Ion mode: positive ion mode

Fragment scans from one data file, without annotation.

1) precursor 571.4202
50-100%	357.149
15-50%	86.097	107.968
0-15%	147.066	164.010	199.131	281.052	283.262	333.208	387.178	476.802	537.347

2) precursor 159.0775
50-100%	85.029	148.061
15-50%	90.056	104.108	120.066	145.050
0-15%	70.066	84.045	84.081	84.961	86.097	102.128	106.051	125.001	127.040	133.063	134.046	147.114

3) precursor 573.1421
50-100%	90.977	158.965	385.180
15-50%	357.149	498.315
0-15%	64.979	226.953	294.941	476.300	498.815	542.131	560.503	565.357

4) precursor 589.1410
50-100%	86.097	107.967	172.117	581.372
15-50%	358.152	429.091
0-15%	141.111	147.064	164.010	281.052	283.263	356.071	385.275	454.286	537.351	559.514	575.500	578.520

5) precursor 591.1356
50-100%	59.061	371.165	385.180
15-50%	83.061	157.085	357.149
0-15%	86.097	107.967	146.983	172.117	541.130	581.372

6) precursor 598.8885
50-100%	184.074
15-50%	371.165	385.180
0-15%	57.071	59.061	71.086	74.097	83.061	157.085	256.264	357.149	401.291	445.317	489.344	533.371	577.397

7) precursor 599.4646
50-100%	59.061	371.165	385.181
15-50%	83.061	157.085	256.265	357.149	542.341
0-15%	498.314	498.816	520.328	520.828	542.842	564.354	564.856	581.370	586.365	586.868

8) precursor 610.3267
50-100%	59.061	371.165	385.180
15-50%	83.061	357.149
0-15%	86.097	146.983	172.117	541.130	581.372	599.489

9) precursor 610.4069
50-100%	59.061	371.165	385.180
15-50%	83.061	157.085	256.264	357.149	520.328	542.341	564.354
0-15%	146.983	498.315	520.828	542.843	564.856	586.366	599.489	608.380

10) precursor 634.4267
50-100%	184.074
15-50%	371.165	385.180
0-15%	57.071	59.061	74.097	83.061	157.085	185.078	357.149	401.291	445.317	489.344	533.371	577.397	621.423

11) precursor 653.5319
50-100%	102.128	184.074
15-50%	371.165	385.181
0-15%	57.071	59.061	71.086	74.097	83.061	157.085	256.265	357.149	445.317	489.343	533.370	542.341	577.397	621.423

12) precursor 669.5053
50-100%	371.165	385.181	669.508
15-50%	60.057	83.061	256.265	357.149	581.370
0-15%	373.164	476.303	498.314	498.816	586.868	599.486	608.381	608.881	626.404	630.393
